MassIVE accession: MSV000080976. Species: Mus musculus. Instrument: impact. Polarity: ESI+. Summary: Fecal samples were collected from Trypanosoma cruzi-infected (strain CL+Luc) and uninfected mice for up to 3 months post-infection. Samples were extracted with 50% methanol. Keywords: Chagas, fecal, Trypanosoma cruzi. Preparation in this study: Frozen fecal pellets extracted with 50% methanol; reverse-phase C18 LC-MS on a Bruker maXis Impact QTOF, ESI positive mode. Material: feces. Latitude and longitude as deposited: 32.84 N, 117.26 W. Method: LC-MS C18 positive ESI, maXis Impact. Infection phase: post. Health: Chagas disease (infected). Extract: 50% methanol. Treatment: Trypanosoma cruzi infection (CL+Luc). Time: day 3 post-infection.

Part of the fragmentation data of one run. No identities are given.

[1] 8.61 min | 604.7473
89.065 : 31, 103.044 : 24, 117.095 : 94, 133.090 : 61, 157.108 : 30, 157.126 : 36, 175.136 : 62, 313.204 : 42, 331.209 : 32, 371.241 : 50, 389.254 : 100, 390.258 : 22, 404.241 : 25, 419.258 : 26, 429.282 : 24, 433.267 : 21, 437.235 : 33, 445.276 : 23, 447.292 : 54, 495.277 : 41, 505.330 : 56, 549.345 : 24, 553.324 : 26, 601.381 : 26, 601.730 : 50

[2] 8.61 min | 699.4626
81.035 : 1, 108.090 : 2, 115.079 : 2, 117.060 : 3, 117.096 : 7, 133.092 : 2, 157.111 : 2, 157.127 : 3, 166.094 : 2, 175.136 : 5, 177.115 : 2, 186.127 : 3, 233.177 : 2, 313.204 : 1, 371.244 : 1, 389.216 : 3, 389.256 : 4, 411.255 : 1, 447.262 : 3, 505.299 : 2, 505.338 : 2, 563.341 : 2, 621.388 : 3, 639.408 : 2, 670.459 : 3, 670.957 : 2, 679.464 : 1, 699.460 : 100

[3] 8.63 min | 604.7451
87.048 : 20, 99.085 : 32, 103.045 : 21, 117.095 : 86, 133.091 : 30, 175.138 : 57, 177.117 : 30, 233.177 : 28, 313.202 : 39, 331.210 : 29, 371.243 : 30, 375.217 : 21, 389.253 : 100, 437.236 : 35, 447.295 : 49, 448.305 : 19, 491.310 : 20, 495.276 : 23, 505.334 : 65, 520.331 : 24, 549.345 : 24, 553.318 : 52, 563.385 : 28, 567.325 : 21, 601.377 : 21, 602.056 : 19

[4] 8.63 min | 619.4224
115.080 : 16, 117.096 : 100, 133.092 : 16, 157.107 : 27, 157.128 : 14, 175.137 : 34, 177.116 : 21, 186.124 : 14, 233.177 : 16, 313.202 : 25, 319.226 : 60, 321.239 : 46, 331.212 : 16, 371.243 : 16, 389.251 : 59, 426.252 : 14, 447.291 : 50, 455.784 : 14, 481.272 : 26, 484.294 : 14, 505.337 : 46, 542.335 : 16, 545.364 : 16, 561.362 : 15, 597.347 : 41, 616.400 : 17, 617.382 : 14, 617.474 : 43

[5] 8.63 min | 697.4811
99.085 : 35, 115.080 : 22, 117.060 : 39, 117.096 : 100, 118.098 : 21, 133.091 : 43, 157.106 : 28, 157.124 : 66, 175.136 : 77, 186.131 : 21, 233.179 : 62, 291.219 : 29, 313.200 : 43, 331.216 : 38, 389.214 : 33, 389.249 : 50, 447.257 : 57, 447.299 : 42, 448.299 : 22, 505.306 : 57, 506.305 : 23, 563.353 : 43, 621.390 : 29, 670.454 : 56, 670.966 : 30, 671.472 : 25, 679.422 : 47, 695.440 : 21

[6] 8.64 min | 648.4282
99.088 : 4, 117.095 : 12, 133.091 : 4, 137.112 : 5, 157.109 : 7, 175.135 : 7, 215.161 : 5, 233.176 : 7, 331.213 : 5, 389.250 : 5, 403.238 : 3, 447.299 : 9, 461.270 : 5, 505.339 : 6, 519.319 : 3, 591.379 : 3, 612.415 : 30, 612.918 : 18, 613.414 : 13, 613.908 : 4, 621.419 : 4, 635.406 : 4, 644.742 : 14, 645.081 : 30, 645.412 : 34, 645.753 : 11, 646.420 : 5, 648.426 : 100

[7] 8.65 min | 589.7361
99.085 : 30, 115.081 : 47, 117.094 : 70, 133.090 : 66, 157.126 : 44, 175.138 : 73, 177.113 : 28, 233.177 : 42, 313.203 : 54, 331.209 : 55, 371.240 : 38, 382.233 : 26, 389.252 : 85, 393.212 : 68, 440.268 : 28, 447.294 : 92, 451.256 : 44, 469.292 : 37, 487.331 : 25, 498.314 : 40, 505.338 : 100, 527.833 : 34, 563.377 : 65, 567.341 : 69, 586.373 : 49, 586.714 : 38, 587.037 : 28, 587.548 : 32

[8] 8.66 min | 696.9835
99.086 : 41, 115.081 : 30, 117.060 : 49, 117.095 : 100, 133.091 : 41, 157.126 : 39, 175.138 : 78, 186.128 : 26, 233.177 : 53, 313.199 : 36, 331.211 : 20, 371.242 : 25, 389.218 : 50, 389.253 : 52, 390.256 : 31, 447.258 : 61, 447.294 : 41, 505.295 : 39, 505.330 : 35, 506.307 : 21, 563.349 : 28, 639.765 : 23, 670.459 : 41, 670.958 : 54, 671.456 : 21, 679.430 : 35, 693.474 : 87, 693.973 : 45

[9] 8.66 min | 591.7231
89.064 : 4, 117.095 : 17, 133.089 : 8, 157.122 : 4, 175.137 : 10, 177.118 : 5, 233.177 : 4, 255.159 : 4, 279.238 : 4, 313.202 : 9, 331.213 : 5, 389.252 : 16, 393.216 : 4, 411.246 : 5, 440.267 : 7, 447.293 : 9, 451.248 : 4, 469.290 : 6, 469.792 : 5, 487.320 : 3, 505.337 : 11, 506.340 : 3, 509.301 : 5, 527.333 : 4, 563.373 : 6, 567.333 : 4, 589.388 : 7, 591.723 : 100

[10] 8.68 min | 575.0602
89.067 : 29, 115.080 : 21, 117.096 : 100, 133.090 : 21, 157.126 : 21, 175.137 : 40, 177.116 : 20, 233.178 : 32, 255.159 : 19, 313.198 : 32, 331.212 : 41, 349.187 : 25, 371.241 : 37, 389.249 : 83, 407.227 : 25, 429.279 : 26, 447.292 : 95, 448.299 : 22, 476.295 : 20, 505.333 : 57, 506.334 : 17, 523.303 : 20, 534.337 : 17, 563.373 : 50, 572.042 : 25, 572.369 : 23, 573.365 : 18

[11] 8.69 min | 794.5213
87.048 : 2, 99.085 : 4, 103.044 : 2, 115.080 : 2, 117.096 : 7, 157.110 : 3, 157.126 : 4, 175.137 : 6, 186.129 : 4, 215.149 : 3, 233.176 : 3, 331.209 : 2, 347.171 : 2, 389.257 : 5, 405.210 : 2, 447.293 : 4, 463.258 : 2, 505.338 : 3, 521.296 : 3, 563.377 : 3, 579.340 : 3, 637.378 : 2, 695.426 : 3, 753.460 : 4, 754.469 : 2, 791.515 : 2, 791.856 : 1, 794.520 : 100

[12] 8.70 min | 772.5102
81.036 : 2, 87.049 : 2, 99.085 : 3, 103.044 : 3, 115.080 : 2, 117.096 : 7, 147.071 : 2, 157.109 : 4, 172.093 : 1, 175.137 : 6, 186.128 : 4, 205.109 : 2, 233.178 : 4, 313.198 : 2, 361.186 : 2, 389.254 : 5, 419.233 : 3, 447.293 : 5, 477.267 : 3, 505.334 : 3, 535.314 : 3, 563.374 : 2, 593.349 : 2, 651.389 : 3, 679.460 : 2, 709.434 : 3, 767.472 : 3, 772.506 : 100

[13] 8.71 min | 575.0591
87.051 : 24, 89.064 : 31, 117.094 : 70, 133.091 : 37, 157.110 : 33, 175.137 : 80, 233.177 : 29, 313.199 : 36, 331.209 : 44, 349.185 : 47, 371.240 : 43, 389.251 : 80, 390.251 : 32, 407.232 : 30, 418.260 : 29, 418.755 : 24, 429.281 : 24, 447.289 : 100, 448.302 : 24, 465.267 : 52, 505.339 : 69, 523.289 : 25, 523.313 : 26, 563.376 : 42, 563.886 : 24, 571.696 : 28, 572.036 : 30, 573.441 : 31

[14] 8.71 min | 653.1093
87.050 : 48, 89.062 : 41, 99.085 : 53, 117.096 : 100, 133.090 : 80, 144.082 : 40, 175.137 : 64, 177.116 : 50, 233.178 : 50, 313.199 : 53, 361.216 : 25, 389.257 : 40, 447.300 : 50, 451.249 : 25, 505.331 : 34, 535.342 : 25, 581.348 : 32, 595.400 : 72, 595.744 : 36, 621.410 : 30, 649.430 : 35, 649.752 : 30, 650.086 : 77, 650.432 : 64, 650.499 : 42, 650.758 : 38, 651.410 : 28, 651.496 : 40

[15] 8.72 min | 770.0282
81.036 : 14, 99.087 : 21, 103.044 : 34, 108.091 : 18, 117.096 : 100, 147.070 : 16, 157.109 : 29, 175.135 : 68, 177.116 : 13, 186.128 : 17, 233.178 : 36, 313.202 : 15, 331.213 : 22, 389.250 : 41, 447.291 : 29, 477.269 : 23, 505.331 : 17, 535.313 : 20, 536.305 : 14, 563.380 : 21, 593.352 : 34, 651.391 : 23, 652.395 : 14, 709.438 : 25, 710.439 : 13, 766.513 : 29, 767.476 : 33, 768.479 : 20

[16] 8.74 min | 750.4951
87.049 : 2, 99.086 : 2, 103.045 : 2, 115.079 : 2, 117.095 : 5, 157.107 : 3, 161.084 : 2, 175.137 : 4, 186.129 : 3, 233.179 : 3, 313.200 : 2, 375.201 : 2, 389.251 : 4, 433.240 : 3, 447.296 : 4, 491.288 : 3, 505.336 : 3, 549.318 : 3, 563.380 : 2, 607.371 : 4, 665.409 : 4, 723.452 : 3, 747.483 : 13, 747.818 : 11, 748.155 : 8, 748.486 : 5, 748.814 : 2, 750.495 : 100

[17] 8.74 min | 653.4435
99.084 : 30, 115.076 : 28, 117.096 : 86, 133.091 : 66, 144.081 : 29, 157.109 : 21, 157.124 : 20, 175.136 : 100, 177.118 : 43, 313.201 : 30, 331.208 : 21, 371.233 : 24, 389.257 : 39, 433.276 : 21, 447.288 : 34, 503.323 : 19, 505.335 : 38, 506.316 : 20, 525.288 : 28, 535.344 : 20, 563.376 : 29, 595.737 : 19, 621.423 : 36, 641.382 : 23, 650.421 : 31, 650.498 : 41, 651.426 : 29, 651.504 : 19

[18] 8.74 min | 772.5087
87.049 : 3, 99.085 : 4, 117.096 : 13, 157.125 : 5, 175.137 : 10, 186.128 : 5, 205.111 : 3, 215.149 : 2, 233.179 : 3, 291.217 : 2, 331.210 : 2, 389.256 : 4, 419.230 : 4, 447.295 : 5, 477.278 : 2, 505.333 : 2, 535.309 : 2, 563.385 : 3, 593.350 : 3, 621.420 : 3, 651.390 : 4, 679.458 : 2, 709.440 : 4, 710.440 : 2, 747.492 : 2, 767.482 : 4, 768.486 : 2, 772.508 : 100

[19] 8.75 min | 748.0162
99.086 : 31, 103.043 : 18, 115.079 : 25, 117.096 : 100, 157.109 : 22, 157.127 : 35, 175.136 : 67, 186.129 : 28, 233.180 : 41, 313.199 : 20, 375.206 : 23, 389.252 : 33, 433.245 : 42, 447.299 : 35, 491.279 : 22, 505.334 : 25, 549.337 : 27, 563.379 : 23, 607.373 : 30, 665.402 : 42, 688.120 : 25, 723.447 : 37, 744.496 : 22, 744.842 : 70, 745.005 : 46, 745.180 : 89, 745.514 : 53, 745.844 : 32

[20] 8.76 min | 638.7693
89.064 : 36, 99.085 : 21, 115.081 : 24, 117.095 : 100, 118.097 : 22, 133.092 : 56, 157.108 : 36, 157.127 : 32, 175.136 : 69, 177.116 : 40, 233.177 : 54, 313.201 : 43, 331.208 : 28, 371.242 : 28, 389.253 : 82, 397.233 : 22, 433.275 : 23, 447.297 : 79, 448.294 : 25, 481.263 : 41, 505.334 : 69, 539.308 : 39, 563.376 : 29, 597.345 : 44, 621.415 : 33, 622.415 : 22, 635.405 : 22, 635.749 : 24

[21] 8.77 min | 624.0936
87.050 : 38, 89.064 : 34, 117.096 : 79, 133.090 : 36, 144.081 : 26, 157.125 : 41, 175.138 : 77, 177.117 : 32, 233.180 : 30, 313.205 : 34, 331.212 : 24, 389.254 : 66, 433.271 : 31, 437.240 : 23, 447.291 : 45, 491.311 : 36, 495.276 : 22, 505.334 : 47, 553.319 : 27, 563.380 : 49, 565.360 : 26, 593.383 : 23, 607.389 : 26, 611.361 : 31, 620.742 : 31, 621.074 : 39, 621.415 : 58, 622.032 : 100

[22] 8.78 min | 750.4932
99.087 : 2, 103.045 : 2, 115.082 : 3, 117.096 : 10, 118.099 : 2, 133.092 : 2, 157.108 : 4, 157.124 : 4, 175.137 : 6, 186.131 : 3, 215.148 : 2, 233.178 : 4, 331.211 : 2, 375.199 : 2, 389.253 : 4, 433.240 : 3, 447.292 : 2, 491.284 : 3, 505.340 : 3, 549.326 : 2, 607.364 : 4, 665.415 : 2, 723.455 : 4, 747.485 : 11, 747.821 : 16, 748.156 : 9, 748.504 : 2, 750.495 : 100

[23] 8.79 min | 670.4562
87.049 : 1, 99.085 : 2, 101.099 : 1, 115.079 : 1, 117.096 : 6, 157.108 : 2, 157.125 : 2, 175.137 : 5, 186.128 : 2, 233.177 : 2, 255.160 : 1, 313.201 : 2, 331.210 : 3, 371.242 : 2, 389.253 : 6, 390.256 : 1, 445.278 : 1, 447.294 : 7, 448.300 : 2, 504.325 : 1, 505.337 : 6, 506.339 : 2, 561.364 : 1, 563.376 : 5, 564.379 : 2, 621.419 : 4, 622.421 : 1, 670.458 : 100

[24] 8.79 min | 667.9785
87.049 : 20, 99.084 : 31, 108.091 : 14, 117.095 : 67, 157.108 : 26, 157.126 : 28, 175.137 : 68, 186.127 : 34, 197.118 : 13, 233.178 : 42, 313.202 : 30, 331.213 : 33, 371.243 : 26, 389.251 : 76, 429.287 : 13, 447.296 : 100, 448.295 : 31, 503.322 : 14, 505.336 : 86, 506.339 : 18, 561.362 : 16, 563.380 : 42, 564.378 : 19, 621.418 : 47, 664.429 : 60, 664.763 : 54, 665.101 : 29, 665.432 : 18

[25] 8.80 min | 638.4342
89.064 : 32, 115.080 : 43, 117.096 : 100, 133.091 : 48, 144.082 : 27, 175.136 : 77, 177.118 : 37, 233.177 : 32, 313.203 : 32, 331.208 : 28, 371.244 : 46, 389.252 : 73, 426.250 : 25, 447.295 : 95, 455.272 : 32, 481.262 : 28, 505.337 : 59, 539.302 : 24, 563.377 : 46, 571.369 : 32, 597.348 : 47, 598.347 : 25, 600.375 : 26, 621.423 : 37, 635.069 : 43, 635.416 : 45, 636.080 : 27

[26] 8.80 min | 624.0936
87.050 : 36, 89.064 : 44, 99.085 : 26, 115.080 : 39, 117.096 : 100, 133.090 : 62, 144.081 : 31, 175.137 : 80, 255.157 : 25, 313.198 : 57, 331.213 : 47, 375.219 : 24, 389.251 : 84, 433.267 : 33, 437.241 : 30, 447.293 : 89, 448.303 : 23, 491.310 : 39, 495.277 : 29, 505.337 : 93, 520.326 : 23, 520.822 : 25, 549.345 : 26, 553.318 : 45, 563.375 : 49, 611.364 : 38, 621.420 : 52, 622.031 : 71

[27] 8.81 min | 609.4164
87.049 : 31, 89.065 : 36, 99.086 : 27, 115.080 : 25, 117.096 : 100, 133.091 : 64, 144.081 : 25, 157.126 : 36, 166.095 : 32, 175.136 : 68, 177.116 : 32, 233.180 : 29, 313.200 : 31, 389.254 : 75, 390.257 : 27, 393.210 : 32, 440.278 : 32, 447.297 : 81, 469.297 : 24, 505.335 : 52, 506.343 : 24, 509.295 : 34, 563.383 : 61, 564.380 : 25, 567.333 : 35, 606.060 : 27, 606.397 : 31, 606.728 : 26

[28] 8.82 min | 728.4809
99.086 : 2, 115.079 : 2, 117.096 : 8, 157.107 : 2, 157.126 : 2, 175.137 : 6, 186.126 : 3, 215.149 : 2, 233.175 : 2, 313.200 : 3, 331.209 : 2, 371.238 : 1, 389.217 : 2, 389.254 : 4, 390.253 : 1, 447.258 : 3, 447.294 : 4, 448.294 : 1, 505.331 : 4, 563.354 : 3, 564.344 : 1, 621.390 : 4, 679.426 : 2, 699.492 : 2, 699.983 : 2, 703.454 : 2, 703.794 : 3, 728.480 : 100

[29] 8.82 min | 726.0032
87.050 : 22, 99.084 : 23, 115.079 : 25, 117.060 : 19, 117.096 : 100, 157.126 : 34, 175.099 : 19, 175.136 : 63, 186.115 : 17, 215.150 : 17, 233.177 : 30, 255.159 : 16, 291.220 : 16, 331.215 : 24, 389.219 : 38, 389.254 : 45, 447.256 : 43, 447.298 : 33, 505.303 : 38, 563.341 : 29, 563.381 : 17, 621.382 : 43, 679.427 : 33, 699.483 : 39, 699.982 : 19, 703.796 : 23, 704.129 : 22, 722.485 : 19

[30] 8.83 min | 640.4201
87.048 : 4, 89.065 : 4, 115.080 : 5, 117.095 : 14, 157.128 : 4, 175.136 : 9, 177.118 : 5, 233.180 : 4, 313.201 : 5, 331.211 : 8, 389.253 : 13, 397.231 : 4, 429.294 : 4, 447.294 : 16, 448.300 : 6, 455.270 : 6, 484.291 : 4, 505.339 : 14, 506.345 : 5, 539.306 : 6, 563.376 : 8, 597.350 : 5, 621.416 : 4, 637.436 : 7, 638.383 : 5, 638.424 : 4, 638.721 : 8, 640.420 : 100

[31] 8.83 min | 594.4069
87.049 : 26, 89.064 : 27, 99.085 : 45, 108.092 : 25, 115.079 : 33, 117.096 : 73, 133.091 : 27, 157.125 : 47, 175.138 : 62, 233.178 : 31, 313.201 : 44, 314.203 : 23, 349.183 : 36, 389.253 : 100, 396.230 : 25, 418.258 : 24, 447.293 : 100, 448.294 : 34, 465.268 : 26, 505.330 : 45, 523.310 : 29, 537.301 : 24, 563.378 : 54, 581.349 : 58, 591.386 : 86, 591.717 : 54, 592.051 : 34, 592.387 : 24

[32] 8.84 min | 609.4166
89.065 : 38, 99.085 : 32, 115.080 : 22, 117.096 : 100, 133.090 : 51, 144.081 : 20, 166.094 : 22, 175.137 : 55, 177.116 : 29, 313.204 : 27, 331.206 : 32, 371.244 : 24, 382.231 : 21, 389.253 : 95, 393.211 : 37, 394.218 : 19, 447.293 : 91, 448.297 : 25, 451.253 : 21, 469.290 : 34, 505.336 : 72, 506.340 : 26, 527.327 : 23, 556.356 : 30, 563.377 : 37, 564.381 : 20, 567.337 : 36, 606.389 : 20

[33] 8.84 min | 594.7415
89.065 : 21, 99.086 : 33, 108.090 : 22, 115.081 : 22, 117.096 : 89, 133.093 : 20, 144.080 : 19, 175.136 : 66, 177.118 : 20, 186.127 : 22, 233.177 : 33, 313.201 : 34, 331.210 : 54, 371.242 : 39, 389.251 : 63, 407.219 : 20, 418.258 : 20, 447.290 : 100, 448.297 : 27, 505.333 : 64, 506.341 : 25, 523.313 : 22, 563.372 : 43, 581.345 : 36, 591.387 : 19, 591.724 : 26, 592.058 : 23, 592.383 : 24

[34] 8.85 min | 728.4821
99.085 : 3, 115.079 : 3, 117.058 : 2, 117.095 : 7, 157.108 : 2, 157.126 : 3, 175.137 : 6, 186.128 : 3, 215.149 : 2, 233.178 : 3, 331.208 : 2, 389.222 : 2, 389.251 : 4, 447.294 : 4, 448.296 : 2, 505.296 : 2, 505.337 : 3, 563.341 : 3, 621.384 : 3, 674.117 : 2, 679.424 : 2, 699.478 : 2, 699.972 : 2, 703.456 : 2, 703.800 : 2, 704.129 : 2, 704.473 : 2, 728.482 : 100

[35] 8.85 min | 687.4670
87.049 : 48, 89.064 : 48, 99.087 : 40, 115.081 : 36, 117.095 : 100, 133.090 : 89, 144.080 : 44, 157.126 : 56, 175.137 : 69, 177.115 : 68, 233.181 : 52, 349.181 : 26, 389.251 : 39, 393.217 : 26, 405.246 : 24, 435.261 : 28, 447.292 : 45, 449.277 : 25, 505.334 : 34, 507.307 : 26, 521.333 : 28, 621.410 : 31, 623.391 : 29, 629.422 : 26, 629.756 : 32, 681.440 : 40, 684.437 : 46, 685.461 : 39

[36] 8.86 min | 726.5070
87.051 : 22, 99.085 : 21, 115.079 : 16, 117.059 : 48, 117.095 : 100, 157.107 : 19, 157.128 : 24, 175.137 : 78, 186.127 : 35, 233.177 : 35, 313.203 : 36, 331.176 : 21, 389.223 : 29, 389.255 : 63, 447.278 : 36, 503.316 : 19, 505.299 : 23, 505.335 : 21, 563.384 : 17, 621.387 : 27, 679.426 : 43, 699.476 : 20, 703.461 : 21, 703.800 : 35, 704.130 : 21, 704.468 : 17, 722.996 : 50, 723.497 : 27

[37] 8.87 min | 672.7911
87.049 : 4, 89.064 : 4, 117.095 : 7, 133.090 : 5, 175.136 : 4, 669.446 : 15, 669.771 : 4, 669.952 : 10, 670.456 : 100, 670.959 : 70

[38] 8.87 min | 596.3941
89.065 : 4, 117.095 : 15, 133.089 : 5, 175.137 : 10, 177.115 : 3, 186.128 : 4, 233.176 : 5, 313.201 : 5, 331.211 : 6, 349.186 : 5, 371.241 : 4, 387.234 : 3, 389.245 : 12, 407.224 : 8, 418.259 : 4, 429.283 : 4, 447.293 : 18, 448.298 : 5, 476.295 : 4, 503.321 : 3, 505.334 : 12, 506.337 : 4, 523.313 : 4, 534.332 : 4, 563.374 : 7, 581.352 : 5, 594.041 : 3, 596.394 : 100

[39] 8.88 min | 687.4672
89.065 : 37, 99.085 : 25, 115.080 : 44, 117.095 : 100, 133.090 : 88, 144.081 : 47, 157.126 : 37, 175.136 : 81, 177.116 : 41, 233.177 : 33, 291.217 : 27, 331.201 : 29, 371.235 : 25, 389.251 : 50, 405.249 : 24, 447.293 : 46, 477.296 : 26, 491.311 : 40, 505.329 : 31, 563.378 : 35, 609.381 : 34, 629.416 : 49, 629.757 : 58, 630.093 : 40, 667.435 : 25, 679.462 : 31, 683.779 : 24, 684.455 : 27

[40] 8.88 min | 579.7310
87.049 : 18, 99.086 : 19, 115.079 : 19, 117.095 : 37, 133.093 : 22, 157.125 : 16, 175.136 : 35, 186.128 : 14, 233.180 : 27, 313.200 : 25, 331.211 : 32, 363.198 : 29, 371.241 : 26, 387.238 : 15, 389.252 : 62, 390.259 : 22, 421.242 : 30, 425.264 : 19, 429.290 : 16, 447.297 : 100, 479.290 : 20, 483.809 : 15, 505.335 : 35, 506.340 : 16, 537.327 : 26, 563.373 : 18, 576.709 : 22, 577.382 : 21

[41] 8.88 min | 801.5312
99.084 : 3, 103.044 : 2, 115.080 : 3, 117.095 : 8, 147.070 : 2, 157.108 : 3, 157.127 : 3, 175.137 : 5, 186.128 : 3, 215.149 : 3, 233.178 : 4, 313.198 : 1, 331.213 : 2, 361.187 : 2, 389.255 : 3, 419.227 : 3, 447.295 : 3, 477.270 : 3, 505.338 : 4, 535.310 : 2, 563.378 : 3, 593.354 : 3, 621.423 : 2, 651.395 : 3, 679.459 : 2, 709.434 : 4, 767.477 : 3, 801.529 : 100

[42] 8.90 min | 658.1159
89.064 : 55, 99.085 : 25, 108.091 : 23, 115.079 : 38, 117.096 : 97, 133.091 : 95, 157.124 : 51, 175.137 : 100, 177.116 : 45, 233.177 : 28, 371.238 : 24, 389.256 : 44, 405.248 : 26, 447.299 : 58, 449.272 : 25, 463.289 : 23, 476.297 : 23, 505.333 : 34, 507.315 : 33, 521.330 : 23, 535.346 : 26, 595.367 : 29, 621.420 : 35, 637.420 : 34, 639.393 : 26, 654.757 : 31, 655.092 : 88, 655.428 : 52

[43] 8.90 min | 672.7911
87.050 : 4, 89.065 : 5, 99.086 : 5, 115.081 : 4, 117.095 : 9, 133.090 : 7, 157.128 : 3, 166.095 : 4, 175.137 : 9, 233.178 : 5, 389.249 : 4, 447.293 : 6, 477.307 : 3, 505.337 : 4, 563.382 : 4, 615.079 : 4, 621.418 : 3, 669.451 : 13, 669.772 : 3, 669.954 : 13, 670.459 : 100, 670.959 : 62

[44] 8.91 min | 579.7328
87.049 : 34, 89.064 : 28, 117.095 : 100, 133.091 : 35, 157.108 : 24, 175.138 : 40, 177.117 : 27, 233.180 : 26, 299.142 : 39, 305.155 : 24, 313.201 : 51, 331.213 : 44, 363.202 : 56, 371.245 : 36, 389.253 : 71, 396.247 : 26, 421.241 : 29, 425.268 : 25, 447.295 : 88, 454.281 : 36, 454.790 : 21, 483.308 : 26, 505.336 : 79, 537.325 : 31, 563.378 : 41, 564.383 : 22

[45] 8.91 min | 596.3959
89.067 : 3, 99.087 : 3, 117.095 : 11, 133.091 : 5, 175.137 : 7, 186.130 : 3, 233.181 : 5, 313.201 : 7, 331.209 : 5, 349.189 : 7, 360.215 : 4, 371.243 : 5, 387.241 : 3, 389.248 : 18, 390.260 : 5, 407.232 : 5, 418.752 : 4, 429.280 : 4, 447.286 : 14, 447.780 : 3, 448.289 : 4, 476.299 : 4, 505.333 : 15, 523.305 : 4, 563.373 : 8, 581.351 : 5, 594.049 : 5, 596.393 : 100

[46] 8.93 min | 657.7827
87.047 : 32, 89.066 : 31, 99.086 : 34, 117.095 : 100, 133.090 : 46, 157.126 : 33, 166.094 : 20, 175.135 : 58, 176.142 : 20, 177.117 : 27, 233.177 : 24, 313.201 : 27, 331.211 : 21, 389.252 : 62, 393.212 : 17, 425.266 : 21, 447.293 : 57, 455.274 : 27, 505.335 : 51, 563.380 : 41, 597.345 : 19, 621.419 : 30, 639.390 : 18, 654.421 : 30, 654.758 : 34, 655.088 : 39, 655.392 : 41, 655.429 : 33

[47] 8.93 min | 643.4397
87.048 : 31, 89.064 : 46, 115.080 : 44, 117.095 : 64, 133.090 : 78, 157.127 : 26, 175.136 : 65, 177.117 : 29, 233.179 : 27, 361.224 : 22, 371.244 : 24, 389.255 : 44, 391.233 : 23, 419.260 : 22, 447.297 : 50, 463.292 : 28, 491.315 : 32, 493.306 : 32, 505.332 : 41, 535.351 : 23, 563.377 : 26, 593.388 : 21, 609.385 : 26, 640.086 : 43, 640.422 : 100, 640.751 : 39, 641.085 : 21, 641.434 : 33

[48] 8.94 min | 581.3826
115.080 : 7, 117.096 : 11, 133.090 : 5, 175.138 : 8, 177.115 : 5, 186.128 : 4, 271.147 : 4, 291.220 : 4, 299.142 : 76, 300.145 : 7, 313.201 : 5, 331.212 : 6, 338.209 : 5, 363.200 : 6, 371.244 : 5, 375.232 : 4, 389.254 : 15, 409.275 : 4, 447.292 : 12, 448.295 : 5, 479.288 : 5, 505.337 : 7, 537.329 : 4, 541.346 : 6, 563.375 : 10, 564.378 : 4, 579.362 : 8, 581.382 : 100

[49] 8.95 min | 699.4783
99.086 : 2, 115.079 : 1, 117.095 : 6, 133.089 : 1, 157.126 : 3, 175.137 : 4, 186.128 : 3, 215.149 : 2, 233.177 : 3, 255.158 : 1, 291.220 : 1, 313.199 : 2, 331.211 : 3, 371.242 : 2, 389.252 : 7, 390.260 : 1, 447.295 : 7, 448.297 : 2, 503.320 : 1, 505.336 : 7, 506.336 : 2, 563.375 : 6, 564.381 : 2, 621.418 : 4, 622.425 : 1, 679.461 : 2, 680.465 : 2, 699.479 : 100

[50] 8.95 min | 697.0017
81.037 : 22, 87.049 : 14, 99.085 : 27, 108.091 : 16, 115.080 : 17, 117.096 : 100, 157.109 : 25, 157.126 : 32, 175.136 : 94, 186.128 : 38, 233.178 : 39, 313.201 : 22, 331.212 : 20, 371.242 : 19, 389.253 : 83, 429.283 : 14, 447.294 : 87, 448.298 : 21, 505.336 : 69, 506.336 : 16, 563.379 : 46, 564.379 : 13, 621.419 : 46, 622.426 : 16, 674.103 : 15, 674.781 : 15, 679.463 : 40, 680.461 : 15

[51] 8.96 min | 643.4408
87.049 : 30, 89.063 : 25, 99.086 : 40, 115.081 : 34, 117.096 : 99, 133.091 : 67, 144.083 : 30, 157.127 : 46, 175.137 : 97, 177.120 : 39, 233.177 : 31, 313.203 : 30, 331.214 : 33, 389.252 : 73, 433.269 : 25, 437.237 : 30, 447.291 : 100, 495.281 : 33, 505.337 : 73, 520.324 : 28, 553.324 : 30, 563.377 : 70, 590.069 : 25, 611.370 : 28, 621.421 : 44, 640.089 : 44, 640.416 : 62, 641.429 : 29
